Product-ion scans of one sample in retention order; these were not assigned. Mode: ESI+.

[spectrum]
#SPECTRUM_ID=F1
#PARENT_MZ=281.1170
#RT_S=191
# mz	norm. int.
281.1135	1000
279.2340	60
272.9176	128
264.1293	76
263.1083	164
263.0725	68
261.0388	80
249.7728	148
247.1346	48
244.1413	104
232.9710	120
221.0958	116
220.9841	76
219.0393	52
217.7645	100
209.9185	52
209.1603	116
202.1022	128
202.0764	88
195.1711	112
187.0808	104
184.1338	112
183.0928	156
161.0598	676
155.9737	76
150.0314	80
145.0592	172
137.0506	76
133.0649	100
113.0930	128
108.0514	72
107.0479	316
86.0928	76

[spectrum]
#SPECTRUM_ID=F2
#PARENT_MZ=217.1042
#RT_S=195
# mz	norm. int.
217.1045	1000
213.0526	122
199.1315	70
195.0204	74
193.9467	66
192.0400	92
187.1428	81
184.0857	74
176.0782	118
173.9842	225
163.0956	89
155.9702	85
151.9355	66
146.9737	55
133.9264	151
132.0946	100
123.0784	81
120.0820	122
111.9828	96
109.0398	111

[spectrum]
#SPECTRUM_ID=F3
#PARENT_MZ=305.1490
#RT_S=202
# mz	norm. int.
305.1465	928
297.1067	82
289.1632	82
288.1448	180
287.1384	983
287.1060	77
270.1676	72
258.1363	79
246.1299	199
245.1283	1000
244.9626	89
242.1171	182
233.1265	331
228.1234	125
217.1326	523
211.0636	65
202.1171	149
201.0627	77
200.1064	353
199.0601	70
193.0907	72
189.1360	98
174.1112	204
173.1082	106
171.1394	77
171.0567	72
166.0871	74
163.1413	67
160.1009	130
147.1155	70
147.0544	65
145.0509	77
137.1321	89
124.0696	67
123.0320	65
122.0663	91

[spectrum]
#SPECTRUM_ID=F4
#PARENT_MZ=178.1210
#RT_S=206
# mz	norm. int.
178.1222	1000
160.9470	56
149.0160	227
135.0017	86
123.0789	121
119.0482	369
117.0255	151

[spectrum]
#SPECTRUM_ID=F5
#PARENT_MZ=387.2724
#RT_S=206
# mz	norm. int.
385.2141	82
369.1920	99
367.2697	75
355.1686	60
351.2307	58
350.1079	75
349.2044	62
344.1667	84
342.1369	72
335.2295	79
277.0446	91
255.2111	67
255.0186	67
254.0807	55
252.1126	58
246.1135	65
243.1214	58
227.0331	60
225.9990	94
220.0337	58
219.0996	65
212.1386	58
207.1177	60
206.1311	216
205.1307	1000
193.0892	62
180.1051	94
173.0855	60
164.0687	91
159.0750	62
147.0854	77
138.0520	77
134.0643	72
133.8915	115
121.0633	87
116.0692	79

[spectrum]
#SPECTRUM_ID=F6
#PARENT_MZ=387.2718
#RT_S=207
# mz	norm. int.
385.2151	141
371.2426	97
371.1187	101
370.2325	116
369.2295	85
362.6907	94
355.0710	88
353.2453	104
350.2542	82
343.1298	116
339.0820	85
295.2072	107
273.2255	82
271.0946	82
248.0295	91
241.0705	132
234.0769	82
229.0683	107
220.0719	138
213.0849	88
211.1481	88
208.0951	101
206.1202	160
206.0959	82
205.1301	1000
195.1145	97
193.0970	101
165.0142	82
161.0643	145
132.0896	88
131.0819	85
123.0430	94
120.0820	79
114.0646	88
113.1214	113
102.0824	91

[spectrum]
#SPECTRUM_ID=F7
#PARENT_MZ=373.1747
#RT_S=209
# mz	norm. int.
373.1781	1000
369.1161	68
367.1857	83
350.7157	77
343.1077	80
328.0286	109
317.2082	98
307.0640	77
293.2157	83
289.0940	68
288.1575	95
283.0620	98
281.1193	83
273.0914	98
267.1029	68
262.9234	77
257.1675	107
255.2106	77
242.8280	130
239.1261	83
220.0535	71
215.1417	77
213.1091	83
206.0525	74
204.0647	148
201.1314	83
196.0627	77
173.0984	80
166.1142	74
147.0448	77
145.0992	74
143.0848	118
142.0690	139
124.0689	77
99.0090	83
86.0962	95

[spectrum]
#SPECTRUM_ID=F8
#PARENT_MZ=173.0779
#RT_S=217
# mz	norm. int.
173.0779	1000
152.1342	129
151.0148	124
149.9373	73
131.9255	82
114.9495	124
90.9481	99

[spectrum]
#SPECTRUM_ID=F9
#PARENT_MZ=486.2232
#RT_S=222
# mz	norm. int.
486.2177	557
484.2442	73
479.1746	89
465.7040	71
449.3548	101
444.2617	76
437.2044	68
426.0715	84
424.2174	94
412.2198	81
409.1897	78
389.0425	94
350.1374	119
349.1369	1000
346.1472	230
345.1485	603
330.0597	68
324.9912	94
311.2256	84
289.1176	116
286.1066	94
267.1727	81
257.0819	68
244.0857	76
243.1115	91
226.1056	86
207.0809	152
198.0930	96
197.0758	81
182.0792	339
173.1246	96
169.0624	84
168.0631	271
165.1714	104
140.0720	137
138.0916	372

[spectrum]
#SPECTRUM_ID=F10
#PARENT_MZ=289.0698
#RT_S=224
# mz	norm. int.
289.0718	1000
287.0525	123
280.1560	119
274.0916	111
273.2471	160
271.2070	98
269.1079	115
256.1183	90
255.7448	123
253.0133	131
247.0897	148
246.1517	139
233.0720	123
230.0326	135
223.1482	131
211.0312	143
208.1115	115
207.0145	98
204.9465	98
197.1427	86
179.1065	107
177.0418	90
172.0056	82
164.0441	82
163.0362	139
158.0739	123
155.0651	94
153.0195	373
151.0143	135
145.0160	94
135.0441	197
123.1135	107
114.0995	102
102.0903	90
99.0798	102
93.0693	143

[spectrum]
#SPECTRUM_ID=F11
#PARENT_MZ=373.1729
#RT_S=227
# mz	norm. int.
373.1746	1000
371.2660	185
371.2329	146
367.7076	133
367.1500	116
363.1421	142
353.2496	193
338.1755	112
338.1541	129
330.1837	133
329.1416	116
328.1870	116
325.2663	116
317.6754	103
313.2182	219
270.1972	103
268.1738	142
267.1233	163
250.1175	197
238.1298	124
229.1962	107
204.0665	189
200.1056	120
181.1009	107
175.1065	116
171.1199	129
160.1213	133
147.1142	236
145.0492	197
137.0934	103
130.0654	313
122.1045	112
105.0684	124
96.0518	124
91.0508	137
84.0814	107

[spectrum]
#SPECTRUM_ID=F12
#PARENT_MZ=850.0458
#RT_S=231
# mz	norm. int.
850.0361	275
848.3635	53
834.2214	69
834.1586	67
809.0239	134
808.0015	1000
807.9309	69
807.8904	69
741.9191	65
695.9909	100
686.2990	59
675.9776	104
671.6163	55
607.9821	67
561.1749	79
545.2805	65
543.9536	104
514.0093	57
489.1184	55
472.1518	94
468.1954	53
454.2253	55
440.1909	65
406.3133	75
375.1212	55
328.1595	53
317.1261	63
307.1405	55
299.9252	94
297.0847	55
231.9367	84
226.0806	55
192.0776	55
146.0585	53
136.0805	53
120.0785	65

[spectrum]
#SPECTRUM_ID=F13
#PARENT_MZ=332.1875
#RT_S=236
# mz	norm. int.
332.1898	1000
316.1677	144
315.1583	211
312.1096	94
302.9535	94
298.1617	124
297.1021	97
294.1703	114
281.1595	101
276.2085	91
261.1076	94
256.1538	111
255.1592	158
237.1465	235
225.0949	97
222.1512	218
221.0794	107
219.1386	211
214.0632	91
213.1659	111
209.1388	185
202.1321	101
185.0929	111
183.1148	141
173.1333	174
173.1173	97
171.0301	104
167.0727	295
159.1178	131
155.0837	94
149.0558	285
121.0667	144
117.0704	107
96.9851	97
81.0698	174
79.0542	205

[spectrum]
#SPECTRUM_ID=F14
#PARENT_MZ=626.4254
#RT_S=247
# mz	norm. int.
626.4250	1000
624.2969	95
623.0233	71
608.4100	70
601.5636	71
601.3163	54
505.1736	67
499.2689	75
426.2754	67
421.0561	59
412.2110	68
400.2636	81
371.2604	79
330.2297	54
302.1689	49
298.2133	156
285.1768	51
269.1866	49
253.0644	48
232.0445	49
230.1655	52
228.1822	52
227.1765	186
217.0962	51
216.1304	68
199.1807	119
198.1181	84
186.1336	60
181.0542	60
180.0879	52
177.0549	48
172.0827	60
148.1059	51
146.1090	60
126.0903	90
105.9137	70

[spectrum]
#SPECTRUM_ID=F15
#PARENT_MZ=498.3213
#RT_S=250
# mz	norm. int.
498.3222	1000
496.3063	122
496.1437	75
480.3159	415
480.1835	86
468.2464	98
465.2878	109
463.3144	88
462.2956	339
460.1747	104
446.2779	91
436.3416	114
435.3317	254
434.3233	415
416.3151	174
412.7498	91
398.2997	257
387.0824	83
381.2928	75
365.2859	86
356.0544	91
345.1814	101
328.2026	78
301.2222	106
300.0436	91
296.1351	80
230.1049	86
211.1430	83
185.1395	78
184.0725	96
182.0999	80
177.1266	73
145.0937	73
135.1184	135
130.1236	86
108.0487	430

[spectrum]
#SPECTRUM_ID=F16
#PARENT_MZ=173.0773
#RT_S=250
# mz	norm. int.
173.0777	1000
155.9688	73
150.0128	63
149.0049	59
132.0056	69
131.9338	109
130.9909	92
90.9017	59
86.0925	89

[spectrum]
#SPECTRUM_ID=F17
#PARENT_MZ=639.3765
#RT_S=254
# mz	norm. int.
639.3712	985
637.3550	361
636.3461	184
611.2071	123
594.3286	298
593.3345	916
592.3152	298
591.3398	340
590.2982	241
568.3371	126
498.2233	172
469.2566	509
468.2422	1000
467.2376	355
466.2316	449
465.2181	139
464.2132	157
452.2107	139
408.2451	151
393.1979	154
392.1958	148
376.1717	126
359.1555	199
347.1951	139
345.1790	271
344.1736	582
343.1671	587
329.1455	211
301.1520	349
299.1312	117
283.1391	295
273.1552	139
258.1407	130
216.1063	157
185.0933	142
180.1085	160

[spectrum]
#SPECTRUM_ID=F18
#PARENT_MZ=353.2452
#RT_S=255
# mz	norm. int.
353.2463	1000
351.2228	84
348.0096	92
342.1091	107
334.0433	80
332.1309	84
328.1604	126
297.2226	191
279.1882	115
247.9648	76
245.1552	92
238.1642	111
231.1615	88
226.0598	99
221.1583	76
221.1156	115
212.1529	92
207.1303	99
204.0303	103
201.1419	122
198.1382	92
185.1352	92
183.1153	260
182.8140	115
167.0843	118
160.1191	176
157.1011	195
145.1001	149
144.0887	153
143.0843	80
143.0499	92
128.0606	115
126.0898	225
123.1168	103
121.0994	84
95.0827	183

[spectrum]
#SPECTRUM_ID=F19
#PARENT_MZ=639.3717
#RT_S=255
# mz	norm. int.
639.3664	628
637.3464	259
636.3533	252
636.2952	135
625.9133	131
594.3458	241
593.3288	511
591.3179	285
590.3033	577
556.1953	139
512.2429	190
511.3022	150
511.2638	131
479.3041	252
469.2509	245
468.2470	916
467.2325	190
466.2345	591
464.2205	321
435.6693	131
422.2411	153
407.2135	142
388.1941	547
387.1930	733
359.1550	153
344.1716	1000
343.1644	146
301.1579	153
299.1397	135
295.1196	142
286.1677	153
285.1643	226
234.1482	131
227.1202	150
225.2049	131
168.0763	139

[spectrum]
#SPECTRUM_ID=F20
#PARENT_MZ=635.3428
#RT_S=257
# mz	norm. int.
635.3398	786
633.3663	187
633.1976	172
632.3425	145
632.2717	126
629.2939	160
599.9429	168
589.3196	332
577.2460	126
572.8835	164
511.2710	168
510.2587	374
474.9576	160
466.2346	294
465.2155	279
464.2166	282
421.2540	164
388.1967	332
387.1917	1000
377.1744	149
359.1603	179
358.1479	176
346.1937	149
346.0919	137
344.1750	168
341.2504	156
329.3720	160
311.2017	164
301.1554	267
299.1381	382
297.1293	168
284.1154	134
207.0841	130
187.1498	134
173.1275	137
141.0657	126

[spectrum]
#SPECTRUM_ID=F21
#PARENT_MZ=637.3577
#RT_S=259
# mz	norm. int.
637.3630	663
635.3448	377
593.3091	39
592.3211	327
591.3168	780
590.3077	163
589.2996	521
589.2108	37
514.2811	101
513.2833	492
512.2689	252
511.2629	157
510.2536	84
468.2464	56
467.2424	137
466.2338	844
465.2221	219
464.2158	205
406.2111	60
389.2006	70
388.1960	224
387.1914	1000
386.1833	47
359.1585	246
358.1504	191
346.1914	117
341.1514	49
334.1859	57
333.1785	67
331.1607	76
330.1690	45
313.1552	71
300.1409	81
299.1397	330
271.1400	37
166.0868	37

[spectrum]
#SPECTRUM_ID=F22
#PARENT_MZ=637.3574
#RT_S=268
# mz	norm. int.
637.3607	705
635.3619	40
593.2788	34
592.3228	195
591.3164	655
589.3032	47
513.2836	137
488.1107	35
484.2367	47
469.2443	59
468.2465	135
467.2393	509
466.2339	1000
465.2167	47
454.2203	51
394.2094	40
388.1923	89
387.1916	204
361.1880	38
359.1604	65
358.1497	53
345.1760	40
344.1686	46
343.1792	45
339.1288	40
337.1074	36
336.1995	34
303.1789	60
300.1386	90
299.1394	212
296.1757	37
273.1248	48
271.1479	40
271.1047	48
255.1047	44
211.1223	69

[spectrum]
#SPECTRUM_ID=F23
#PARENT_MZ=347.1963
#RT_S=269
# mz	norm. int.
347.1963	1000
345.2455	121
328.2355	88
327.2341	132
311.1536	82
302.1603	284
302.1210	82
301.1646	150
292.2170	74
283.1411	64
275.1867	72
271.1076	78
257.1706	125
253.1879	125
249.1811	68
247.1396	97
246.1352	150
245.1262	368
243.1489	212
241.1312	84
231.1151	68
229.1213	109
228.1267	130
227.1237	72
226.1135	78
225.1362	82
218.1295	74
217.2603	80
217.1401	97
213.1018	82
200.0993	62
199.1193	107
173.1106	68
147.1204	88
147.0805	64
80.0603	70

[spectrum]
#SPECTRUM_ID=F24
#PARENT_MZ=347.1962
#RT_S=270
# mz	norm. int.
347.1960	1000
331.2217	158
325.1392	144
314.1643	139
303.1610	144
302.1499	134
301.1582	450
299.9015	114
285.2314	129
284.1790	114
267.1591	114
258.1731	292
257.1612	361
252.1373	153
246.1353	317
245.1244	267
228.1054	119
214.1512	158
208.0975	129
205.1378	134
203.1377	119
185.1104	114
184.1241	163
181.0811	193
180.0270	129
179.1547	163
177.1629	129
175.1094	149
174.1213	158
173.0949	158
155.0842	163
133.1016	109
120.0877	272
105.0680	168
97.0971	109
77.0249	114

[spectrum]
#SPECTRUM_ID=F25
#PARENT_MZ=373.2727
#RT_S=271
# mz	norm. int.
373.2688	1000
371.2604	839
355.2668	795
353.2458	200
343.2301	156
337.2542	166
311.1960	132
291.2094	171
272.0492	156
262.1872	161
261.1828	293
235.1407	195
229.9417	112
227.1767	146
218.1185	122
217.1682	132
214.1713	190
211.1429	166
199.1513	181
197.1411	156
195.1123	137
194.0471	161
185.1263	122
175.1065	112
171.1138	219
169.0976	283
161.1263	244
159.1175	239
155.0778	151
153.0903	117
147.0779	229
133.0995	405
125.0988	200
119.0514	181
105.0659	127
77.0399	234

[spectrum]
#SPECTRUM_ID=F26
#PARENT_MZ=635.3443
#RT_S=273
# mz	norm. int.
591.3111	336
591.0955	120
590.3284	174
589.2994	552
563.2163	125
553.6725	137
513.3553	187
512.3447	452
511.3377	540
511.2276	224
510.2497	145
468.2350	220
466.2415	291
465.2257	676
464.2182	473
451.1805	120
450.2318	133
447.2743	237
416.1272	120
412.1960	125
407.2155	154
402.8109	137
392.1724	133
388.1919	274
387.1945	1000
359.1558	303
358.1522	149
337.2290	120
319.1100	133
302.1542	133
299.1283	145
264.1050	137
253.1947	166
237.0472	125
176.0855	166
81.0311	129

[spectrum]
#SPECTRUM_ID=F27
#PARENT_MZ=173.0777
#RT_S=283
# mz	norm. int.
173.0766	1000
155.9760	208
151.0205	102
150.0163	81
132.9296	72
132.1342	51
132.0030	136
115.0507	93
114.9506	89

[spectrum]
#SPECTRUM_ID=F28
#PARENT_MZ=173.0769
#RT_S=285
# mz	norm. int.
173.0788	1000
169.9401	73
167.9516	95
150.1989	59
150.0555	55
150.0082	179
148.9242	40
143.0334	51
131.9305	238
129.9325	84
115.9970	92
114.9418	99

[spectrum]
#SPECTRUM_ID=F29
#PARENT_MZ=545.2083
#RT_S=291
# mz	norm. int.
531.7402	81
527.2016	171
527.1578	86
526.9744	86
509.1763	92
507.4888	242
498.4919	120
498.4471	97
469.3617	92
468.3828	86
442.4899	76
430.3047	280
429.2984	1000
429.2301	282
421.9595	94
415.3186	107
411.2807	300
411.2208	102
409.1889	102
406.1732	84
394.2859	117
393.2708	84
383.1546	89
373.2664	115
356.2590	140
355.2610	176
271.0878	79
241.1995	81
213.1603	84
197.1313	104
187.1481	165
182.1286	76
179.0832	89
175.1461	117
159.1138	86
124.0760	79

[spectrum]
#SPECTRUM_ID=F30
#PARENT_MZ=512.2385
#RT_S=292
# mz	norm. int.
509.3282	49
509.2187	26
461.3127	26
454.3006	30
451.3709	25
438.8550	26
432.2836	29
431.2776	71
431.2132	27
429.3412	26
415.3244	43
415.2703	27
414.2690	300
413.2645	1000
413.1757	26
411.2520	41
398.3159	45
397.3072	238
395.2932	26
395.2365	25
380.3033	34
379.3001	46
368.2238	37
355.2647	61
302.1633	27
301.2488	26
293.1796	41
253.1989	44
187.1481	47
175.1505	32
166.0845	33
159.1150	46
151.0666	26
124.0450	24
123.1169	40
119.0798	25

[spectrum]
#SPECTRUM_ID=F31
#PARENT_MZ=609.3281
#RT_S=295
# mz	norm. int.
609.3220	819
607.3102	326
607.1652	62
606.3699	58
606.3082	138
589.2830	152
545.2015	91
543.1902	68
511.3245	80
509.3232	103
509.1599	65
484.2220	77
482.2313	62
479.0401	62
445.2275	79
397.3055	65
361.2176	67
357.1421	82
353.2129	79
299.1592	75
299.1339	121
297.9727	58
293.1849	456
292.1744	133
291.1675	790
287.1351	72
275.1707	195
273.1573	195
233.1747	73
199.1432	62
169.1048	104
168.1022	595
167.0888	453
166.0854	1000
150.0907	161
148.0765	342

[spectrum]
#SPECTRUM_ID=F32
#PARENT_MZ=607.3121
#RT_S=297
# mz	norm. int.
607.3144	670
605.3104	72
588.2861	49
587.2888	122
549.3092	32
545.1999	41
527.1945	28
511.3447	26
484.2395	29
483.2274	54
482.2344	43
480.2155	173
464.2196	40
463.2096	37
462.2003	32
452.2033	47
413.2326	28
358.1492	33
357.1429	81
299.1384	102
297.1271	35
293.1865	150
291.1704	398
275.1754	48
273.1612	252
231.1467	28
217.0653	89
168.1023	39
167.0864	85
166.0856	1000
165.0806	33
164.0662	34
150.0851	44
149.0753	68
148.0747	196
145.1022	26

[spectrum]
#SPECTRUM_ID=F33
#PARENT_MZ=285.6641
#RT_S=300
# mz	norm. int.
283.1576	65
281.1061	88
274.1605	301
272.1548	493
269.1491	84
269.1036	69
263.1489	182
260.1477	485
255.0929	93
252.1418	94
251.1400	460
245.1082	77
243.0730	70
242.1360	493
239.0983	65
233.1301	387
224.1599	70
224.1225	1000
218.1281	144
215.1191	521
214.1184	70
206.1150	261
205.2183	64
200.1107	70
196.0915	82
187.1008	79
183.0278	98
178.1011	96
173.1330	72
159.1143	148
157.0574	72
135.1215	119
97.9928	77
97.1013	79

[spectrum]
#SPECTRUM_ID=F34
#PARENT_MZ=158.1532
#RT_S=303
# mz	norm. int.
158.1552	1000
155.9774	71
140.0028	146
134.9883	124
116.9925	80
116.0693	159
113.0482	150
74.9348	164

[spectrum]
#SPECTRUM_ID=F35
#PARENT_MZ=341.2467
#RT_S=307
# mz	norm. int.
341.2438	1000
323.2337	85
320.2054	43
286.1909	54
279.2035	42
279.1259	43
274.1631	54
273.1639	45
247.1980	59
244.1241	48
243.1775	47
239.1845	54
233.1535	82
231.1349	87
227.9500	47
214.1777	64
201.0804	40
199.0822	51
197.1378	50
194.1280	50
191.1093	40
187.1519	56
185.1310	82
183.1184	50
182.1152	42
177.1678	53
173.1298	81
171.1163	106
169.1032	68
167.0727	45
163.0744	61
162.1376	53
160.1213	40
159.1106	48
145.1036	43
95.0863	50

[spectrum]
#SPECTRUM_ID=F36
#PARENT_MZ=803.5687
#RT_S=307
# mz	norm. int.
801.5756	131
783.5391	131
676.4801	106
610.7034	127
528.2875	106
450.2124	147
420.0913	118
413.2997	139
407.2365	135
405.2627	110
399.1169	176
399.0367	110
395.2895	102
390.2692	122
379.2769	102
377.2559	143
373.2786	196
360.2611	269
359.2799	212
342.2538	314
341.2515	1000
324.2382	127
306.2261	127
296.2518	110
264.1501	135
249.1069	155
241.1443	106
239.1777	110
233.1487	114
212.1444	110
205.1961	118
175.1444	127
173.1341	151
172.1202	114
159.1086	102
121.0995	135

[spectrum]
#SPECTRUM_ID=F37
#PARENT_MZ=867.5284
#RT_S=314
# mz	norm. int.
867.5164	31
787.5846	36
769.5475	65
461.2544	28
459.2352	60
458.2285	61
457.2251	164
373.2775	33
362.2673	46
361.2743	270
360.2618	101
359.2569	411
356.2719	27
355.2575	33
344.2638	220
343.2624	1000
342.2527	61
341.2469	264
326.2562	27
325.2517	112
323.2332	28
307.2406	54
283.2445	42
249.1821	58
221.1594	32
177.1640	28
175.1480	26
163.1492	31
161.1322	38
159.1173	30
151.0732	27
147.1158	32
133.0997	33
122.0678	28
120.0882	33
119.0867	33

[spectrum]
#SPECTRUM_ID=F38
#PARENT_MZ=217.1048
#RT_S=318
# mz	norm. int.
217.1039	1000
192.9735	217
173.9858	126
166.0855	96
159.1166	121
158.0138	212
155.9723	162

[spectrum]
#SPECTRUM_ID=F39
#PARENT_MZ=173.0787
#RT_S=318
# mz	norm. int.
173.0766	1000
150.0119	65
132.0010	103
131.9282	122

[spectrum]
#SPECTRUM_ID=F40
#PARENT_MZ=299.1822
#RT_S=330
# mz	norm. int.
299.1820	1000
287.1642	99
283.1833	58
282.2678	80
282.0411	64
253.0857	83
252.2078	83
244.0873	87
211.1454	122
193.0571	80
183.1775	135
131.0809	67
121.1018	77
85.0624	80

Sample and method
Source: Mus musculus
Acquired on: maXis
Data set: CalTech murine model autism study
